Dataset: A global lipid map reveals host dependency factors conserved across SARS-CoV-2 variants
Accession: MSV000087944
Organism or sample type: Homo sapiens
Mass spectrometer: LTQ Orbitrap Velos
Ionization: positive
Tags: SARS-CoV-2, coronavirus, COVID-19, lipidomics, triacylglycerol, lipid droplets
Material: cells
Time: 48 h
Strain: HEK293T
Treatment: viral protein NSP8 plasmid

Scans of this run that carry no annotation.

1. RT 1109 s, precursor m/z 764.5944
strong (>30%): 623.489 706.588
medium (5-30%): 184.047 579.625 734.334 746.585
weak (<5%): 578.519 591.440 705.695 721.406

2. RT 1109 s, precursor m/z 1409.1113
strong (>30%): 703.556 706.539 889.530
medium (5-30%): 720.548
weak (<5%): 685.564 704.709 717.571 886.552 887.628 890.264

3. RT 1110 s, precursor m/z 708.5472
strong (>30%): 184.074
medium (5-30%): 185.078 186.079
weak (<5%): 125.000 184.046 184.054

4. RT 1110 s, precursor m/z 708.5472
strong (>30%): 184.071
medium (5-30%): 185.081 186.084

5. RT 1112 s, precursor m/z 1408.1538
strong (>30%): 703.554 704.608 705.661 886.764 887.705 888.671
medium (5-30%): 686.676
weak (<5%): 687.655 718.715 885.313

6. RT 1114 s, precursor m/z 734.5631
strong (>30%): 183.967 184.991
medium (5-30%): 185.952
weak (<5%): 725.532

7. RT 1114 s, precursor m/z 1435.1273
strong (>30%): 703.593 732.547 915.512
medium (5-30%): 746.534
weak (<5%): 702.651 717.644 728.636 729.599 731.602 913.798

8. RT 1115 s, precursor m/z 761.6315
strong (>30%): 183.965 620.591 621.548 703.620 719.533 743.623
medium (5-30%): 576.492 702.498 725.646 744.470

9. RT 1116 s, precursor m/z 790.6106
strong (>30%): 605.635 649.567 732.568
medium (5-30%): 184.069 591.595 604.490 610.666 617.725
weak (<5%): 603.691 731.089

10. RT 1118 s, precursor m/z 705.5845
strong (>30%): 184.074
medium (5-30%): 185.078 186.079
weak (<5%): 125.001 184.103

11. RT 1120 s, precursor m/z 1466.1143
strong (>30%): 732.532 733.749
medium (5-30%): 734.561 747.581
weak (<5%): 746.522 748.581 915.638 916.645 917.609 1407.057

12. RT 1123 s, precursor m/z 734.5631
strong (>30%): 184.065 185.081
medium (5-30%): 186.095

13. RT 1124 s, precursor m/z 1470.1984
strong (>30%): 732.463 738.530 915.473
medium (5-30%): 746.538
weak (<5%): 720.534 733.372 752.618 913.955 916.354 1410.991

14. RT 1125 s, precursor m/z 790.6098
strong (>30%): 732.497
medium (5-30%): 184.003 605.469 649.512
weak (<5%): 524.388 591.554 730.707 733.150

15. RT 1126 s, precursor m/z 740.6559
strong (>30%): 184.075
medium (5-30%): 185.078 186.079
weak (<5%): 125.001 184.054

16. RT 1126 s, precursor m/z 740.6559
strong (>30%): 184.033
medium (5-30%): 185.040 186.059 599.512 722.620
weak (<5%): 681.529

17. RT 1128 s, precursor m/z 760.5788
strong (>30%): 184.074 701.560
medium (5-30%): 185.078 186.079 577.567
weak (<5%): 146.983 184.046 184.098

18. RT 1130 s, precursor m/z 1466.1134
strong (>30%): 732.530 733.541 734.531
medium (5-30%): 746.542 747.544 748.634 916.675
weak (<5%): 915.814 917.557 1407.145

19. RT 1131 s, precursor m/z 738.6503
strong (>30%): 184.060
medium (5-30%): 185.081 721.709
weak (<5%): 680.704

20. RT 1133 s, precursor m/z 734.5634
strong (>30%): 184.081
medium (5-30%): 185.072 186.074 482.410
weak (<5%): 350.375

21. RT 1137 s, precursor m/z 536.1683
strong (>30%): 149.046 281.053 299.063 415.039
medium (5-30%): 167.056 221.086 223.065 239.096 344.978 359.030

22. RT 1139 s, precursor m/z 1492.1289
strong (>30%): 732.508 733.538 734.525 758.527 759.564 760.567
medium (5-30%): 746.576 747.571 773.655 1432.872

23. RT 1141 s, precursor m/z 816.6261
strong (>30%): 631.563 758.544
medium (5-30%): 675.711 756.438 757.492
weak (<5%): 184.146 476.353 478.454 617.571 786.189

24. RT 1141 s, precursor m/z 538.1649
strong (>30%): 149.046 167.056 281.053 283.050 299.063 300.064 301.061 417.037
medium (5-30%): 346.976 361.029

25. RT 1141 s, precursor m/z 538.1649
strong (>30%): 505.072 521.000
medium (5-30%): 281.021 282.034 283.041
weak (<5%): 417.076 504.173 519.255

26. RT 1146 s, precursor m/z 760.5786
strong (>30%): 184.040
medium (5-30%): 185.029 186.034 701.668
weak (<5%): 341.266 376.278 476.360 700.755 717.449 760.589

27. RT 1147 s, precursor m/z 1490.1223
strong (>30%): 732.481 758.488
medium (5-30%): 746.613 772.573 915.687 1431.203
weak (<5%): 733.114 915.006 941.609 1430.563

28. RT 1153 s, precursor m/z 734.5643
strong (>30%): 184.075
medium (5-30%): 185.081 186.060 478.268
weak (<5%): 168.056 413.304 415.338 456.244 480.450 691.482

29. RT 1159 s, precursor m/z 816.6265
strong (>30%): 631.584 758.588
medium (5-30%): 675.512 756.662 757.570
weak (<5%): 184.052 632.499

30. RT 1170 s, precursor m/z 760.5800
strong (>30%): 184.075
medium (5-30%): 185.078 186.079
weak (<5%): 125.001 167.981 413.208 478.233
